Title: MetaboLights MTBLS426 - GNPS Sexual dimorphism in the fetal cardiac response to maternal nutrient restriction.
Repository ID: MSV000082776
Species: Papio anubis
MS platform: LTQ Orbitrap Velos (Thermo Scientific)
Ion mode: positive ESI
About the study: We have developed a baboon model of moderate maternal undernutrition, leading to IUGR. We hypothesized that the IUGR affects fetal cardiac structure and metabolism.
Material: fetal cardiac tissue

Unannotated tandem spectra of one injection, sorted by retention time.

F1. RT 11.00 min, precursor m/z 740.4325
373.1945[999] | 369.2863[865] | 451.3727[242] | 168.0946[180] | 569.4854[150] | 693.6003[141] | 455.3801[113] | 722.5709[103] | 385.1047[78] | 723.6298[71] | 573.4164[64] | 599.8354[57] | 202.0889[55] | 373.8962[42] | 333.2994[39] | 697.5847[32] | 678.9048[32] | 286.1518[26] | 680.1165[24]

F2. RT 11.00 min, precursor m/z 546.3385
409.3061[999] | 302.1959[417] | 469.3270[409] | 124.1120[397] | 457.3269[337] | 546.3379[204] | 102.0911[140] | 168.1384[136] | 425.2994[70] | 456.3195[65] | 159.0648[34] | 395.2879[30] | 410.3131[30] | 103.0383[29] | 154.1579[29] | 184.0733[27] | 402.3211[22] | 127.0776[21] | 383.2658[20]

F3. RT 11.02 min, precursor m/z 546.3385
469.4067[999] | 483.4568[790] | 457.4077[539] | 409.4450[351] | 395.3442[210] | 456.4549[173] | 455.3809[144] | 528.3957[100] | 405.3723[96] | 410.4406[83] | 485.4311[82] | 499.7398[58] | 529.4007[56] | 361.3689[56] | 388.3298[50] | 138.0830[50] | 484.5183[44] | 503.5960[38] | 426.5054[37] | 538.0798[36] | 272.3055[34] | 473.4467[31]

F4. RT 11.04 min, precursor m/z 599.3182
373.2513[999] | 228.1450[398] | 581.6931[149] | 569.1926[143] | 216.2242[125] | 499.3218[115] | 467.5462[109] | 428.2772[84] | 539.2349[78] | 374.3812[66] | 577.9620[64] | 582.5256[61] | 569.9932[60] | 567.3913[59] | 552.5560[59] | 563.4992[58] | 333.2527[55] | 298.2415[55] | 385.4206[53] | 541.8345[50] | 302.2151[45] | 579.5460[43]

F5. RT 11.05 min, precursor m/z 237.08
116.9679[999] | 195.0360[970] | 134.9785[94] | 237.0832[49] | 219.2098[36] | 135.1167[33] | 109.1010[28] | 152.9891[26] | 219.1741[24]

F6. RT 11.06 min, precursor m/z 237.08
219.2594[999] | 195.0513[654] | 179.1238[82] | 220.2630[68] | 123.0849[67] | 121.0696[64] | 133.0933[62] | 207.1111[46] | 153.0943[42] | 181.2292[39] | 163.1346[34] | 95.0899[34] | 147.1874[32] | 177.1685[30] | 151.0956[26]

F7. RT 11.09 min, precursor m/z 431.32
413.3813[999] | 395.3167[998] | 318.9390[153] | 377.3732[114] | 320.9989[111] | 371.1699[104] | 312.3655[75] | 387.1219[67] | 375.2306[63] | 317.3022[62] | 208.9187[62] | 343.1209[53] | 269.2513[52] | 408.2198[50] | 372.2325[48] | 422.7968[47] | 390.1361[37] | 399.2943[33] | 321.9558[30] | 344.1468[30] | 414.3796[30] | 341.1199[28]

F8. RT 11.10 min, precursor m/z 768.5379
768.5362[999] | 184.1697[352] | 467.3481[238] | 385.2698[186] | 668.4474[114] | 302.1960[54] | 102.0912[46] | 184.0735[44] | 166.1590[27] | 585.3765[23] | 285.1809[17] | 467.2776[15] | 628.4189[15] | 367.2614[11] | 123.1167[10] | 341.3042[10] | 627.5333[9] | 202.1061[7]

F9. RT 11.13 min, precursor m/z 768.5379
467.3793[999] | 385.2923[217] | 184.0471[215] | 668.5070[203] | 627.6885[199] | 585.5063[88] | 302.2444[66] | 750.4221[49] | 468.4253[41] | 751.6935[35] | 751.0682[21]

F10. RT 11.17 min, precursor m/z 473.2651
380.6538[999] | 455.3500[786] | 427.2414[495] | 373.2918[494] | 344.0162[490] | 437.4096[450] | 429.4468[449] | 456.4123[390] | 465.0421[291] | 365.8744[242] | 263.2695[238] | 384.1600[237] | 197.1758[230] | 353.3141[221] | 417.2133[196] | 457.3464[193] | 355.1184[192] | 413.0409[192] | 261.1426[171] | 386.1469[159] | 414.2780[153] | 342.7394[146]

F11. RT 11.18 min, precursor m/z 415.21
119.0855[999] | 145.0499[35] | 147.1123[26]

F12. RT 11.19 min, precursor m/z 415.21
119.0256[999] | 295.1565[211] | 397.4419[141] | 133.0879[82] | 355.4227[64] | 373.1316[56] | 279.2191[49] | 277.1480[47] | 91.0973[46] | 151.0466[45] | 280.3285[45] | 390.0901[40] | 404.0114[36] | 398.2722[34] | 247.1636[34] | 407.1851[33] | 337.3474[33] | 383.3090[32] | 371.0195[32] | 322.3291[31] | 385.3003[30] | 398.8961[29]

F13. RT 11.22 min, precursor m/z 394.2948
215.1627[999] | 377.3058[865] | 376.2572[484] | 233.2662[325] | 191.2308[322] | 333.9721[302] | 317.2556[272] | 85.0463[203] | 155.0251[201] | 362.4218[182] | 335.2419[162] | 157.0314[154] | 340.3901[154] | 91.0335[152] | 349.1942[151] | 353.1497[148] | 352.0439[142] | 189.1073[130] | 149.0133[128] | 276.1877[122] | 363.3891[117] | 123.0061[116]

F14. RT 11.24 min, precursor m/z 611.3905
310.2007[999] | 511.3199[819] | 356.1505[687] | 184.1826[451] | 228.0396[413] | 467.4993[344] | 355.1493[276] | 603.0018[256] | 551.5228[175] | 357.2316[174] | 593.2640[166] | 579.6381[152] | 397.3144[146] | 553.3515[142] | 385.3842[124] | 575.3972[121] | 512.4559[119] | 196.0646[115] | 576.4871[107] | 555.6223[107] | 386.7327[104] | 473.3687[96]

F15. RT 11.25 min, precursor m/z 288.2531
106.0862[999] | 227.2007[410] | 288.2535[318] | 270.2434[63]

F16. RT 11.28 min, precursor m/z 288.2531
106.0121[999] | 227.1685[251] | 88.0134[136] | 270.2903[81] | 271.2055[44] | 228.2536[20]

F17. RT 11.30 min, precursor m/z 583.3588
369.3721[999] | 216.2273[699] | 416.3474[418] | 298.2484[348] | 433.3138[299] | 413.8521[261] | 524.6569[210] | 168.1071[185] | 575.2438[156] | 260.2153[137] | 501.2980[128] | 451.4022[127] | 384.9237[106] | 564.6543[84] | 553.5487[83] | 159.1140[82] | 383.0794[79] | 490.7155[76] | 312.8786[72] | 565.7339[69] | 455.4377[69] | 567.7787[68]

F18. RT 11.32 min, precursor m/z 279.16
205.0652[999] | 261.2581[576] | 149.0186[280] | 243.2405[229] | 219.1859[172] | 262.2047[171] | 151.1995[153] | 167.1702[148] | 125.0452[115] | 209.1841[85] | 173.1999[83] | 223.2036[76] | 221.2153[74] | 123.1191[70] | 233.2653[67] | 133.0856[65] | 109.1376[58] | 177.2193[55] | 81.0793[52] | 203.1151[43] | 165.1980[37] | 204.1351[35]

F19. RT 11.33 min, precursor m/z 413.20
133.0648[999] | 279.1218[92] | 301.1406[84] | 119.0856[76] | 413.1959[68] | 376.8906[58] | 295.2077[56] | 161.0822[54] | 143.9604[51] | 326.7202[50] | 391.1555[50] | 136.1663[48] | 95.1243[47]

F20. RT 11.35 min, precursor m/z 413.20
279.1054[999] | 395.2340[452] | 133.0308[177] | 396.3786[85] | 404.7813[71] | 403.9094[70] | 377.1918[69] | 305.2946[64] | 119.1413[54] | 369.0709[48] | 331.2479[48] | 391.4422[46] | 370.2665[36] | 151.0673[29] | 255.2159[28] | 217.2473[22] | 311.2076[21]

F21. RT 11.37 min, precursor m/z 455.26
425.3892[999] | 437.4306[797] | 356.3431[599] | 354.2050[412] | 156.0533[342] | 341.2972[274] | 438.4528[258] | 315.2911[221] | 334.8741[212] | 418.3036[187] | 447.0168[185] | 157.0176[183] | 423.2523[178] | 333.1358[178] | 142.0827[168] | 375.9954[143] | 395.3081[143] | 412.9200[136] | 183.0698[119] | 410.3013[116] | 420.3497[116] | 419.2020[112]

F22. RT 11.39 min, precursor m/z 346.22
328.3387[999] | 329.2028[747] | 286.1666[261] | 301.3602[230] | 288.1447[166] | 300.3394[158] | 129.0962[138] | 213.1056[125] | 122.9286[94] | 287.0615[83] | 235.1034[77] | 236.1655[68] | 317.9748[67] | 311.3511[65] | 302.3338[64] | 314.3568[62] | 222.1118[54] | 234.1212[49] | 207.0284[47] | 194.1774[45] | 271.1125[42] | 211.1019[40]

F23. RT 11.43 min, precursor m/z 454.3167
354.2609[999] | 156.0538[230] | 437.4912[109] | 436.4041[107] | 142.0828[43] | 445.7509[39] | 138.1122[35] | 355.3031[24] | 100.0601[24]

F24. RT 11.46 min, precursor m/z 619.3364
419.2304[999] | 619.3356[843] | 383.2546[223] | 136.0527[218] | 184.0736[156] | 123.1167[136] | 583.3644[72] | 556.3403[57] | 445.2497[51] | 182.1548[50] | 100.0748[48] | 365.2451[45] | 435.8831[41] | 173.0887[41] | 133.0859[39] | 595.1821[36] | 332.7934[36] | 308.1165[35] | 208.1471[33] | 132.8538[32] | 125.9984[31] | 371.2196[29]

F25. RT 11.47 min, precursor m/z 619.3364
419.3276[999] | 583.5161[895] | 562.0391[841] | 420.2383[198] | 184.1106[136] | 383.3864[119] | 584.4885[117] | 601.9147[98] | 601.0994[92] | 563.0396[83] | 445.4104[74] | 525.3738[63] | 568.1718[63] | 532.3732[53] | 520.5924[52] | 597.2439[50] | 291.2155[48] | 578.9746[47] | 611.1109[45] | 243.8673[42] | 527.6617[41] | 581.3612[39]

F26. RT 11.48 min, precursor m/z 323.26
305.2478[999] | 235.1692[448] | 280.8860[202] | 298.8964[64] | 133.0635[30] | 304.2737[21]

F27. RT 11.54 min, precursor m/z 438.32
421.3080[999] | 420.3018[377] | 253.1432[239] | 380.3242[156] | 217.2768[130] | 393.3424[120] | 429.9952[116] | 352.2999[100] | 397.2411[82] | 415.3417[68] | 361.4395[68] | 383.2119[67] | 375.6797[62] | 367.1589[62] | 231.1606[59] | 406.4396[59] | 130.9438[55] | 395.2334[53] | 235.1977[48] | 344.1739[46] | 396.2188[43] | 425.3519[43]

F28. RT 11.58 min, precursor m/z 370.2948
311.3156[999] | 209.1895[205] | 85.0734[151] | 191.2334[128] | 312.3868[115] | 352.3291[102] | 353.3495[84] | 227.2781[77] | 250.2105[41] | 328.1078[40] | 157.0205[37] | 315.1762[34] | 345.0933[27] | 230.2346[25] | 269.2137[24] | 164.0114[22] | 135.1291[21]

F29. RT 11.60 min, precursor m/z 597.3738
216.1310[999] | 383.3512[956] | 182.2099[554] | 499.4787[429] | 579.4722[171] | 298.2319[139] | 285.2717[128] | 183.9598[92] | 580.4958[92] | 537.2186[67] | 588.2166[66] | 445.1943[60] | 517.5207[56] | 498.2884[56] | 202.2094[55] | 515.4908[52] | 159.1165[48] | 526.1623[47] | 545.3072[45] | 389.4400[42] | 145.1335[39] | 330.1053[35]

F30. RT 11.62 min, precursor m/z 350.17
136.0087[999] | 218.1025[178] | 256.1099[177] | 177.0897[32] | 123.0905[28] | 124.1133[25]

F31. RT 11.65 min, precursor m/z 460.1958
119.0720[999] | 383.2594[764] | 366.3290[591] | 415.3575[508] | 265.1475[343] | 135.0983[196] | 216.1444[158] | 414.3882[119] | 133.0665[98] | 120.0636[92] | 295.2430[92] | 400.3383[73] | 151.1035[70] | 301.3694[61] | 186.1374[57] | 443.4367[45] | 401.1319[43] | 203.1023[39] | 235.2875[39] | 340.1724[36] | 280.2533[35] | 428.3486[34]

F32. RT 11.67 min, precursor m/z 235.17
217.2143[999] | 123.0126[585] | 193.1999[270] | 175.1775[179] | 165.1547[144] | 135.1550[141] | 207.1811[109] | 137.0563[100] | 109.1354[99] | 191.1153[85] | 218.0385[82] | 179.0320[81] | 151.1838[80] | 199.2267[78] | 118.1201[74] | 163.1777[62] | 133.1731[56] | 119.1396[54] | 167.1246[54] | 173.1423[53] | 159.2038[53] | 121.0563[46]

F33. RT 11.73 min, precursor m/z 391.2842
149.0324[999] | 279.1979[807] | 113.0985[298] | 167.0259[192] | 373.4432[162] | 261.2068[127] | 331.3093[97] | 71.0897[72] | 374.3524[60] | 333.2257[51] | 349.2612[39] | 234.2758[28] | 375.3739[23] | 339.1129[23] | 327.2862[22] | 183.9652[21] | 328.3658[20] | 347.2619[20]

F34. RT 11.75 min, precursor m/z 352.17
137.9290[999] | 256.1748[159] | 220.1804[149] | 334.3036[85] | 136.0455[63] | 335.2944[57] | 124.0796[48] | 292.0289[41] | 258.2234[40] | 324.1573[38] | 164.1121[38] | 255.2431[34] | 221.0948[30] | 282.2575[29] | 123.0769[25]

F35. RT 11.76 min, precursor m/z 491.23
202.1071[999] | 216.1227[772] | 391.7419[653] | 384.7350[562] | 123.1168[497] | 485.2874[402] | 284.1846[197] | 291.1911[186] | 297.6949[85] | 393.0895[76] | 402.2086[74] | 340.7121[68] | 169.1910[68] | 476.2746[67] | 118.1513[62] | 335.2739[61] | 428.9417[58] | 221.8110[58]

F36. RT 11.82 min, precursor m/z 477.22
377.6792[999] | 460.2717[762] | 378.2955[448] | 341.4188[143] | 439.3186[137] | 433.2343[101] | 384.8958[85] | 421.3821[79] | 369.8405[62] | 468.9839[62] | 435.0516[54] | 458.7401[46] | 410.2903[46] | 440.5235[44] | 374.1779[38] | 137.0548[37] | 468.2296[30] | 399.2794[30] | 436.3596[29] | 348.9896[29] | 368.9607[27] | 449.4094[27]

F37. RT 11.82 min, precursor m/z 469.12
469.1168[999] | 413.0548[355] | 427.2099[179] | 371.2173[167] | 239.0467[116] | 445.2205[67] | 409.1977[49] | 227.0411[49] | 225.7608[40] | 137.1630[40] | 218.0292[34] | 343.9260[33]

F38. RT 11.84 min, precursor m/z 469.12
413.2012[999] | 409.2307[883] | 427.3276[835] | 451.5333[828] | 371.3859[826] | 450.8321[635] | 386.4307[454] | 460.2854[370] | 335.0336[344] | 437.3831[340] | 423.2727[301] | 452.4495[282] | 349.2456[256] | 428.2288[237] | 385.3847[200] | 409.9374[177] | 293.3256[165] | 203.1741[163] | 217.1547[148] | 420.4231[141] | 275.2483[136] | 290.3479[127]

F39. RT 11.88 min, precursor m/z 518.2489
441.3193[999] | 500.4209[556] | 377.4255[445] | 413.4173[442] | 227.1073[186] | 426.4814[172] | 501.4224[159] | 481.4681[153] | 495.0909[148] | 496.5182[136] | 416.3126[135] | 243.7477[133] | 146.9962[122] | 475.4572[115] | 373.2032[109] | 312.7823[107] | 457.3890[103] | 474.8558[99] | 491.9297[89] | 472.3994[83] | 200.0900[82] | 418.8767[82]

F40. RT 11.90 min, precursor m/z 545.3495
488.1523[999] | 425.4018[273] | 527.5847[212] | 482.9675[175] | 457.4612[172] | 404.3387[150] | 445.4192[104] | 495.2940[103] | 469.2934[96] | 170.1382[95] | 536.2574[88] | 519.0128[87] | 499.1007[80] | 488.7838[72] | 502.2872[69] | 485.6600[68] | 356.1649[63] | 483.9785[60] | 458.4778[55] | 454.3326[49] | 479.7890[47] | 320.9812[46]

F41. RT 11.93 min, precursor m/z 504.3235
375.1719[999] | 431.2354[688] | 487.2933[141] | 295.7231[71] | 135.9556[68] | 212.0779[63] | 132.0546[56]

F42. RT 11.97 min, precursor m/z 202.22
142.0789[999] | 160.1216[668] | 161.0103[229] | 143.0166[182] | 175.0976[119] | 115.0091[61] | 155.0058[53] | 158.0964[43]

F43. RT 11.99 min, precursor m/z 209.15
191.2219[999] | 149.0509[307] | 163.1656[251] | 139.1147[127] | 143.1084[122] | 166.1629[71] | 168.0557[44] | 83.0091[33] | 151.1357[29] | 132.9744[28] | 135.0642[27]

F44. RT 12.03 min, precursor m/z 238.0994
220.1607[999] | 207.1780[256] | 221.1940[231] | 196.1169[172] | 152.1110[132] | 191.9166[112] | 179.1325[97] | 96.0244[97] | 215.2097[65] | 123.0340[60] | 163.1370[60] | 175.1247[45] | 124.1660[44] | 114.1004[39] | 151.1888[34] | 197.0242[33] | 150.1338[30] | 126.9877[29] | 132.9976[28] | 181.1907[26] | 182.1746[25] | 138.0753[22]

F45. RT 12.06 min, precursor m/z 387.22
387.2180[999] | 197.0808[493] | 331.1302[143] | 119.0857[70] | 183.0661[66] | 369.2041[58] | 237.1092[55] | 269.1420[50] | 301.8020[47] | 315.2651[45] | 196.8713[44] | 195.0638[43] | 134.0001[40] | 194.8616[39]

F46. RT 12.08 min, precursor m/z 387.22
369.2765[999] | 197.1524[449] | 331.1362[382] | 355.2860[346] | 303.2142[160] | 250.1616[154] | 237.1040[150] | 356.2309[100] | 317.2357[98] | 327.2542[93] | 343.2243[80] | 256.9022[79] | 349.8113[77] | 345.1505[72] | 211.0656[71] | 150.9511[70] | 145.0980[66] | 342.3314[62] | 341.2899[58] | 361.0637[56] | 308.2539[55] | 143.1416[53]

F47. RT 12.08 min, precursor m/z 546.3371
426.3041[999] | 170.1537[796] | 171.1570[465] | 458.3304[424] | 124.1120[320] | 302.1956[152] | 457.3265[131] | 486.3215[125] | 303.2011[122] | 425.2980[117] | 408.2905[90] | 433.2932[55] | 421.3069[54] | 351.7232[54] | 145.0594[50] | 284.1111[50] | 311.1215[49]

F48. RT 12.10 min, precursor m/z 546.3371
458.4949[999] | 426.4539[828] | 457.4314[427] | 486.3768[365] | 529.4863[334] | 484.3776[296] | 170.1276[213] | 171.1310[195] | 535.7833[188] | 425.4472[152] | 487.2123[150] | 296.2237[126] | 491.3290[118] | 408.4074[106] | 530.5280[106] | 528.6626[100] | 389.3357[92] | 468.4352[91] | 474.0772[88] | 361.3430[85] | 394.3521[84] | 469.7133[61]

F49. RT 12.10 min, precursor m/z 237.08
116.9679[999] | 195.0359[625] | 134.9784[82] | 137.0963[37] | 151.1121[35] | 152.9896[29] | 121.1010[26] | 123.1169[23] | 153.0917[23] | 191.1801[23] | 219.1734[22] | 135.1170[22] | 219.2086[21]

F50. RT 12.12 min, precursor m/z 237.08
219.1739[999] | 194.9617[877] | 135.1302[170] | 220.1946[129] | 201.1994[128] | 191.1762[111] | 132.9212[96] | 153.0940[88] | 137.0793[80] | 151.1021[79] | 94.9633[67] | 149.0113[63] | 181.1554[54] | 175.2105[49] | 177.1829[44] | 193.1545[42] | 163.1458[37] | 83.0368[34] | 178.0423[34] | 124.0636[26] | 152.0237[25]

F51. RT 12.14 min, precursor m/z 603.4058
545.4359[999] | 537.1235[260] | 567.5184[149] | 585.4303[107] | 588.9906[100] | 586.4104[53] | 557.9294[51] | 531.5789[47] | 319.3844[26] | 553.7192[25] | 192.9942[25] | 451.3264[25] | 364.2588[24] | 347.3879[24] | 334.3839[24] | 383.7759[24] | 184.0563[24] | 544.0317[23] | 559.1017[23] | 542.2598[23] | 290.1943[22] | 546.8760[22]

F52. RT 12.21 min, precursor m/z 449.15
449.1488[999] | 393.0870[712] | 260.9921[300] | 337.0253[166] | 342.3521[71] | 349.8821[60] | 345.0184[60] | 148.9177[58] | 203.0187[54] | 342.7215[52] | 119.0415[52] | 155.1317[51] | 103.1413[51] | 415.1914[46]

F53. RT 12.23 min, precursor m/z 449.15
393.1494[999] | 440.8557[292] | 431.3677[170] | 441.4854[117] | 291.2691[46] | 342.7897[40] | 373.3362[38] | 389.2234[38] | 303.9377[35] | 298.3360[35] | 284.1162[31] | 382.9951[27] | 334.7112[25] | 353.7721[25] | 426.7560[24] | 239.1349[23] | 423.1602[21] | 314.2731[21]

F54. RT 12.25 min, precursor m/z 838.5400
706.5935[999] | 581.4433[163] | 653.7308[140] | 423.3538[136] | 298.1440[123] | 624.6251[49] | 216.0388[37] | 541.4310[36] | 341.2774[21]

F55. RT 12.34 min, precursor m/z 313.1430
205.0912[999] | 91.0523[303] | 295.1568[242] | 148.9398[232] | 239.1736[189] | 272.1901[72] | 95.0718[70] | 271.1726[54] | 241.2604[51] | 269.3367[49] | 255.2799[49] | 285.2183[47] | 268.2454[33] | 226.1864[33] | 135.0001[31] | 257.2973[30] | 201.2058[28] | 277.2514[27] | 267.2661[26] | 231.1540[24] | 202.1839[20]

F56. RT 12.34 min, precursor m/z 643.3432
216.1229[999] | 429.2227[540] | 123.1167[320] | 643.3430[209] | 382.2233[132] | 260.1125[126] | 159.0647[69] | 242.1382[55] | 176.0916[42] | 389.1924[41] | 371.2187[37] | 298.2012[22] | 274.1296[22] | 115.0385[20]

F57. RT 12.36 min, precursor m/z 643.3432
429.3326[999] | 216.0801[526] | 596.5620[158] | 371.2726[86] | 474.4168[79] | 298.2580[58] | 625.4562[47] | 389.4056[42] | 626.3224[39] | 382.3800[32] | 455.3911[31] | 511.5261[31] | 159.0392[31] | 567.2802[29] | 591.2759[25] | 356.1337[25] | 635.1095[21]

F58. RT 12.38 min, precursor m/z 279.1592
205.1383[999] | 261.2469[592] | 149.0648[477] | 219.2381[98] | 153.1553[85] | 221.1241[84] | 167.1140[61] | 165.1834[60] | 233.2414[59] | 123.0520[49] | 169.0503[43] | 209.1330[32] | 238.2030[25] | 247.1814[25] | 113.0680[23] | 98.9660[20]

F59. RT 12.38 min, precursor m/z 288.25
106.0861[999] | 288.2535[624] | 227.2006[405] | 184.0177[47] | 270.2440[36]

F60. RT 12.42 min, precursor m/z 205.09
145.1071[999] | 163.1637[547] | 187.1616[288] | 146.9231[243] | 149.0909[240] | 164.0299[177] | 145.9778[151] | 162.0718[84] | 135.1294[84] | 144.0971[46] | 151.1441[43]
